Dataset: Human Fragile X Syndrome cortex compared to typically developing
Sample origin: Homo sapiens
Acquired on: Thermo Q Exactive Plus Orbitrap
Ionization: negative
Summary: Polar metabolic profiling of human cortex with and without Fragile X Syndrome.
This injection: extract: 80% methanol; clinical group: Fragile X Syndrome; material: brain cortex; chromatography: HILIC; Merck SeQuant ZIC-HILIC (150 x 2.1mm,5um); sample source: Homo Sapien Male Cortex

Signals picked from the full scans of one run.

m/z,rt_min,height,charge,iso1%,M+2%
116.070,11.19,2.2e5,-,-,-
293.997,11.19,1.4e5,-,-,-
336.859,11.19,7.9e4,-,-,-
238.891,11.19,4.6e4,-,-,-
374.967,11.19,3.5e4,-,-,-
196.931,11.19,3.0e4,-,-,-
625.187,11.21,2.1e5,-,-,-
79.956,11.21,1.1e5,-,-,-
196.923,11.21,1.1e5,-,-,-
97.958,11.21,7.7e4,-,-,-
212.989,11.21,6.7e4,-,-,-
314.864,11.21,5.8e4,1,10,15
232.883,11.21,5.7e4,-,-,-
314.874,11.21,3.1e4,-,-,-
456.807,11.21,3.1e4,-,-,-
176.916,11.21,2.9e4,-,-,-
218.905,11.24,7.5e4,-,-,-
152.917,11.24,5.0e4,-,-,-
188.056,11.24,4.5e4,-,-,-
358.055,11.24,4.0e4,-,-,-
288.987,11.24,3.9e4,-,-,-
81.044,11.24,3.6e4,-,-,-
238.891,11.24,3.0e4,-,-,-
191.026,11.26,1.3e5,-,-,-
626.190,11.26,4.9e4,-,-,-
336.868,11.26,4.6e4,-,-,-
310.969,11.26,4.0e4,-,-,-
238.879,11.26,4.0e4,-,-,-
191.033,11.26,3.8e4,-,-,-
224.906,11.26,3.1e4,-,-,-
143.107,11.28,2.5e5,-,-,-
176.932,11.28,6.3e4,-,-,-
154.998,11.28,3.0e4,-,-,-
191.011,11.31,9.7e4,-,-,-
158.934,11.31,8.3e4,-,-,-
301.531,11.31,3.8e4,-,-,-
260.873,11.31,3.6e4,-,-,-
238.901,11.33,3.4e4,-,-,-
187.024,11.33,3.2e4,-,-,-
462.067,11.36,9.2e4,1,18,-
230.529,11.36,7.6e4,-,-,-
131.034,11.36,7.2e4,-,-,-
605.074,11.36,5.6e4,1,39,-
126.055,11.36,3.0e4,-,-,-
90.026,11.38,2.0e5,-,-,-
175.024,11.38,4.5e4,-,-,-
604.071,11.39,3.0e5,-,-,-
132.029,11.41,3.5e4,-,-,-
106.040,11.43,2.8e5,-,-,-
234.914,11.43,7.1e4,-,-,-
201.113,11.43,3.3e4,-,-,-
213.143,11.43,3.0e4,-,-,-
252.924,11.46,4.1e4,-,-,-
194.946,11.46,3.0e4,-,-,-
432.126,11.48,1.0e5,1,21,-
220.899,11.48,2.9e4,-,-,-
216.928,11.50,5.7e4,-,-,-
198.917,11.50,2.9e4,-,-,-
121.051,11.53,7.3e4,-,-,-
148.051,11.53,6.4e4,-,-,-
134.035,11.53,5.7e4,-,-,-
130.040,11.53,4.6e4,-,-,-
92.024,11.53,4.6e4,-,-,-
216.981,11.53,4.3e4,-,-,-
150.066,11.53,4.1e4,-,-,-
216.135,11.55,1.4e5,-,-,-
306.077,11.58,1.9e5,1,13,-
129.091,11.60,1.9e5,-,-,-
166.053,11.63,3.1e5,-,-,-
131.081,11.63,2.4e5,-,-,-
422.088,11.63,1.1e5,-,-,-
152.926,11.63,3.6e4,-,-,-
123.044,11.67,1.8e5,-,-,-
338.989,11.67,1.1e5,-,-,-
94.992,11.67,7.8e4,-,-,-
118.950,11.67,6.4e4,-,-,-
198.923,11.67,5.3e4,-,-,-
192.919,11.67,3.6e4,-,-,-
143.107,11.72,2.3e5,-,-,-
145.051,11.72,1.1e5,-,-,-
124.050,11.72,4.6e4,-,-,-
93.008,11.72,3.2e4,-,-,-
132.056,11.75,1.5e5,-,-,-
83.024,11.75,1.0e5,-,-,-
196.928,11.75,4.5e4,-,-,-
95.024,11.75,3.1e4,-,-,-
88.039,11.77,3.0e5,-,-,-
404.131,11.77,7.6e4,1,25,-
125.035,11.77,3.3e4,-,-,-
172.976,11.77,2.9e4,-,-,-
390.116,11.82,3.6e4,-,-,-
92.024,11.84,4.7e4,-,-,-
107.035,11.87,2.1e5,-,-,-
159.113,11.87,1.1e5,-,-,-
304.061,11.87,5.8e4,1,9,-
132.983,11.87,3.7e4,-,-,-
121.051,11.87,3.4e4,-,-,-
88.039,11.89,2.9e5,-,-,-
176.941,11.89,8.4e4,-,-,-
302.052,11.89,3.6e4,-,-,-
90.970,11.92,1.5e5,-,-,-
76.990,11.92,2.9e4,-,-,-
143.107,11.94,2.2e5,-,-,-
123.044,11.94,1.7e5,-,-,-
162.959,11.94,8.7e4,-,-,-
158.943,11.94,6.8e4,-,-,-
74.992,11.96,1.5e5,-,-,-
120.995,11.96,4.8e4,-,-,-
157.051,11.99,7.0e4,-,-,-
121.051,11.99,6.4e4,-,-,-
131.035,11.99,6.0e4,-,-,-
115.002,11.99,5.7e4,-,-,-
175.062,11.99,5.1e4,-,-,-
579.028,11.99,7.4e4,-,-,-
88.039,12.01,3.1e5,-,-,-
85.028,12.01,1.9e5,-,-,-
148.961,12.01,3.0e4,-,-,-
521.984,12.02,7.8e4,-,-,-
222.915,12.04,3.7e4,-,-,-
216.922,12.04,2.9e4,-,-,-
162.960,12.06,7.5e4,-,-,-
543.952,12.06,2.9e4,-,-,-
143.107,12.09,2.2e5,-,-,-
180.957,12.11,9.0e4,-,-,-
132.029,12.11,3.2e4,-,-,-
131.035,12.18,7.4e4,-,-,-
228.932,12.18,4.8e4,-,-,-
110.999,12.18,3.9e4,-,-,-
244.906,12.18,3.0e4,-,-,-
208.934,12.21,8.9e4,-,-,-
273.194,12.21,3.2e4,-,-,-
485.199,12.21,8.4e4,-,-,-
246.930,12.23,4.5e4,1,20,-
159.893,12.23,3.6e4,-,-,-
107.035,12.26,2.8e5,-,-,-
109.040,12.26,2.3e5,-,-,-
132.056,12.26,2.1e5,-,-,-
145.051,12.26,1.5e5,-,-,-
148.051,12.26,1.1e5,-,-,-
163.061,12.26,1.0e5,-,-,-
91.029,12.26,1.0e5,-,-,-
171.067,12.26,9.2e4,-,-,-
131.035,12.26,8.9e4,-,-,-
120.056,12.26,8.8e4,-,-,-
157.051,12.26,7.9e4,-,-,-
94.992,12.26,7.6e4,-,-,-
92.024,12.26,7.2e4,-,-,-
105.045,12.26,6.8e4,-,-,-
134.864,12.26,5.7e4,-,-,-
187.062,12.26,4.1e4,-,-,-
118.050,12.26,2.9e4,-,-,-
156.894,12.28,3.1e4,-,-,-
132.867,12.31,1.1e5,-,-,-
224.915,12.31,5.3e4,-,-,-
210.931,12.31,4.1e4,-,-,-
320.851,12.33,3.3e4,-,-,-
234.872,12.35,1.6e5,-,-,-
189.003,12.35,1.0e5,-,-,-
312.850,12.35,5.3e4,-,-,-
78.958,12.38,3.0e5,-,-,-
240.871,12.38,2.8e5,-,-,-
96.976,12.38,9.1e4,-,-,-
318.848,12.38,7.9e4,-,-,-
238.870,12.40,1.9e5,-,-,-
237.871,12.40,1.7e5,-,-,-
236.870,12.40,1.0e5,-,-,-
315.849,12.40,5.3e4,-,-,-
162.893,12.40,5.3e4,-,-,-
116.958,12.40,2.9e4,-,-,-
239.871,12.43,1.1e5,-,-,-
265.148,12.43,1.0e5,-,-,-
286.912,12.43,4.4e4,-,-,-
411.090,12.43,4.2e4,-,-,-
107.035,12.45,2.9e5,-,-,-
109.040,12.45,2.6e5,-,-,-
83.024,12.45,1.6e5,-,-,-
170.996,12.45,1.5e5,-,-,-
132.056,12.45,1.4e5,-,-,-
145.051,12.45,1.3e5,-,-,-
91.029,12.45,1.1e5,-,-,-
242.873,12.45,1.1e5,-,-,-
148.051,12.45,9.0e4,-,-,-
134.035,12.45,8.7e4,-,-,-
163.061,12.45,8.3e4,-,-,-
157.051,12.45,6.5e4,-,-,-
92.024,12.45,6.5e4,-,-,-
130.040,12.45,5.8e4,-,-,-
133.051,12.45,5.5e4,-,-,-
316.848,12.45,5.4e4,-,-,-
105.045,12.45,5.3e4,-,-,-
150.066,12.45,4.8e4,-,-,-
110.035,12.45,4.6e4,-,-,-
95.024,12.45,4.6e4,-,-,-
186.078,12.45,4.4e4,-,-,-
189.077,12.45,4.0e4,-,-,-
93.008,12.45,3.4e4,-,-,-
187.061,12.45,3.2e4,-,-,-
86.023,12.45,3.0e4,-,-,-
317.849,12.48,4.1e4,-,-,-
140.071,12.50,3.7e4,-,-,-
314.848,12.50,3.6e4,-,-,-
404.117,12.50,4.3e4,-,-,-
110.023,12.52,2.1e5,-,-,-
146.045,12.52,7.6e4,-,-,-
231.154,12.52,6.7e4,-,-,-
128.034,12.55,3.0e5,-,-,-
121.051,12.55,7.0e4,-,-,-
131.035,12.55,6.6e4,-,-,-
252.133,12.55,3.8e4,-,-,-
147.067,12.55,3.2e4,-,-,-
76.990,12.55,3.0e4,-,-,-
342.032,12.57,4.8e4,-,-,-
364.014,12.57,3.0e4,-,-,-
159.527,12.60,6.7e4,-,-,-
424.036,12.60,4.9e4,1,14,-
172.061,12.60,4.9e4,-,-,-
132.029,12.60,3.2e4,-,-,-
483.987,12.60,2.9e4,-,-,-
83.024,12.62,1.1e5,-,-,-
364.026,12.62,1.1e5,1,14,-
145.051,12.62,1.1e5,-,-,-
131.034,12.62,4.9e4,-,-,-
663.116,12.62,3.9e4,1,30,-
461.991,12.62,3.2e4,1,35,-
124.050,12.62,3.2e4,-,-,-
284.041,12.63,8.3e4,-,-,-
121.028,12.65,2.6e5,-,-,-
216.051,12.65,1.4e5,-,-,-
94.992,12.65,1.1e5,-,-,-
196.061,12.65,4.9e4,-,-,-
440.022,12.65,4.5e4,-,-,-
265.057,12.67,7.4e4,-,-,-
203.088,12.67,6.5e4,-,-,-
358.019,12.67,5.5e4,1,19,-
462.004,12.67,4.7e4,-,-,-
336.899,12.67,3.8e4,-,-,-
185.077,12.67,3.4e4,-,-,-
102.055,12.69,3.1e5,-,-,-
386.008,12.69,4.2e4,1,12,-
219.066,12.69,3.2e4,-,-,-
319.064,12.72,2.4e5,-,-,-
129.091,12.72,1.6e5,-,-,-
165.018,12.74,1.1e5,-,-,-
209.009,12.74,1.1e5,-,-,-
185.090,12.74,6.9e4,-,-,-
291.055,12.74,3.4e4,-,-,-
287.039,12.74,3.1e4,-,-,-
313.186,12.75,2.2e5,1,16,4
243.081,12.77,4.5e4,-,-,-
145.051,12.79,9.4e4,-,-,-
118.040,12.79,6.1e4,-,-,-
122.035,12.79,6.1e4,-,-,-
157.051,12.79,6.0e4,-,-,-
136.051,12.79,5.4e4,-,-,-
134.035,12.79,4.8e4,-,-,-
175.062,12.79,3.5e4,-,-,-
186.078,12.79,3.2e4,-,-,-
96.976,12.82,8.1e4,-,-,-
90.970,12.84,1.4e5,-,-,-
131.035,12.84,6.8e4,-,-,-
133.991,12.84,4.0e4,-,-,-
144.056,12.84,3.2e4,-,-,-
149.046,12.84,3.1e4,-,-,-
89.026,12.84,3.0e4,-,-,-
145.051,12.86,8.7e4,-,-,-
121.051,12.86,5.3e4,-,-,-
130.040,12.86,5.0e4,-,-,-
150.066,12.86,4.2e4,-,-,-
81.044,12.86,3.8e4,-,-,-
139.006,12.86,3.6e4,-,-,-
162.066,12.86,3.1e4,-,-,-
113.023,12.89,2.9e4,-,-,-
292.892,12.91,8.9e4,-,-,-
310.902,12.91,5.0e4,-,-,-
235.953,12.91,4.7e4,-,-,-
198.923,12.94,3.0e4,-,-,-
96.968,12.96,2.9e5,-,-,-
166.053,12.99,3.0e5,-,-,-
224.916,13.01,3.4e4,-,-,-
74.989,13.01,3.0e4,-,-,-
123.044,13.06,1.7e5,-,-,-
192.919,13.06,3.0e4,-,-,-
166.053,13.08,3.0e5,-,-,-
128.034,13.08,2.7e5,-,-,-
78.958,13.08,2.2e5,-,-,-
134.035,13.08,5.9e4,-,-,-
133.051,13.08,4.1e4,-,-,-
122.035,13.08,3.7e4,-,-,-
118.050,13.08,3.4e4,-,-,-
143.107,13.11,2.3e5,1,12,-
90.970,13.11,1.5e5,-,-,-
233.924,13.11,7.1e4,-,-,-
121.051,13.13,5.3e4,-,-,-
173.957,13.16,2.3e5,1,17,-
251.053,13.18,3.8e4,-,-,-
196.057,13.18,3.1e4,-,-,-
136.936,13.18,3.0e4,-,-,-
156.077,13.20,1.3e5,-,-,-
94.992,13.20,1.1e5,-,-,-
301.051,13.20,7.3e4,-,-,-
116.958,13.20,3.2e4,-,-,-
369.198,13.23,3.1e5,-,-,-
213.084,13.23,7.9e4,-,-,-
174.101,13.23,7.2e4,-,-,-
145.061,13.23,4.0e4,-,-,-
347.216,13.23,4.0e4,1,25,-
253.077,13.25,7.4e4,-,-,-
391.180,13.25,6.6e4,-,-,-
220.147,13.25,3.8e4,-,-,-
391.168,13.25,3.1e4,1,19,16
178.059,13.28,2.7e5,1,7,-
116.071,13.28,2.2e5,-,-,-
90.026,13.28,1.8e5,-,-,-
235.079,13.28,1.3e5,-,-,-
293.063,13.28,9.7e4,-,-,-
229.062,13.28,5.3e4,-,-,-
234.921,13.28,4.8e4,-,-,-
211.060,13.28,4.5e4,-,-,-
157.051,13.28,4.3e4,-,-,-
370.202,13.28,3.9e4,-,-,-
154.061,13.30,6.2e4,-,-,-
315.046,13.30,3.8e4,-,-,-
122.032,13.30,3.3e4,-,-,-
107.035,13.32,2.1e5,-,-,-
122.035,13.32,6.0e4,-,-,-
148.051,13.32,5.4e4,-,-,-
162.957,13.32,3.3e4,-,-,-
129.091,13.35,1.7e5,-,-,-
132.056,13.35,1.4e5,-,-,-
155.946,13.35,1.3e5,1,17,-
131.035,13.35,6.2e4,-,-,-
133.051,13.35,5.9e4,-,-,-
121.051,13.35,5.8e4,-,-,-
118.040,13.35,5.6e4,-,-,-
134.035,13.35,4.8e4,-,-,-
186.078,13.35,4.0e4,-,-,-
146.071,13.35,3.4e4,-,-,-
147.067,13.35,3.2e4,-,-,-
174.954,13.37,1.6e5,-,-,-
258.157,13.37,1.4e5,-,-,-
147.029,13.40,3.6e4,-,-,-
90.970,13.42,1.4e5,-,-,-
166.053,13.45,3.0e5,-,-,-
78.958,13.49,2.3e5,-,-,-
133.051,13.49,3.8e4,-,-,-
129.091,13.54,1.8e5,-,-,-
83.024,13.57,1.1e5,-,-,-
224.916,13.57,4.0e4,-,-,-
143.107,13.59,2.3e5,-,-,-
90.970,13.66,1.5e5,-,-,-
313.931,13.66,5.8e4,-,-,-
435.045,13.66,4.6e4,-,-,-
145.051,13.69,1.3e5,-,-,-
131.035,13.69,9.7e4,-,-,-
144.056,13.69,3.1e4,-,-,-
125.035,13.69,3.0e4,-,-,-
146.035,13.69,2.9e4,-,-,-
78.958,13.71,2.0e5,-,-,-
93.008,13.71,4.0e4,-,-,-
95.024,13.71,3.9e4,-,-,-
107.024,13.71,2.9e4,-,-,-
143.107,13.76,2.1e5,-,-,-
158.943,13.76,4.5e4,-,-,-
198.923,13.76,3.7e4,-,-,-
116.927,13.79,1.5e5,-,-,-
107.024,13.81,4.4e4,-,-,-
146.071,13.81,4.0e4,-,-,-
78.958,13.84,2.1e5,-,-,-
113.034,13.86,3.5e4,-,-,-
187.062,13.88,4.7e4,-,-,-
149.046,13.88,3.6e4,-,-,-
216.089,13.88,3.2e4,-,-,-
303.204,13.91,3.4e4,-,-,-
121.028,13.93,3.0e5,-,-,-
132.867,13.93,3.9e4,-,-,-
210.931,13.93,3.9e4,-,-,-
116.927,13.98,3.1e5,-,-,-
112.936,13.98,2.1e5,-,-,-
121.040,13.98,1.3e5,-,-,-
162.959,13.98,1.1e5,-,-,-
131.035,13.98,1.0e5,-,-,-
132.056,14.01,2.3e5,-,-,-
145.051,14.01,1.9e5,-,-,-
83.024,14.01,1.8e5,-,-,-
121.051,14.01,1.0e5,-,-,-
130.040,14.01,8.7e4,-,-,-
118.040,14.01,8.4e4,-,-,-
157.051,14.01,7.9e4,-,-,-
107.024,14.01,7.2e4,-,-,-
162.066,14.01,6.0e4,-,-,-
149.046,14.01,4.8e4,-,-,-
202.073,14.01,4.5e4,-,-,-
119.024,14.01,4.0e4,-,-,-
198.078,14.01,3.9e4,-,-,-
150.030,14.01,3.7e4,-,-,-
134.071,14.01,3.5e4,-,-,-
135.055,14.01,3.2e4,-,-,-
114.018,14.01,2.9e4,-,-,-
192.919,14.03,3.4e4,-,-,-
148.051,14.05,1.6e5,-,-,-
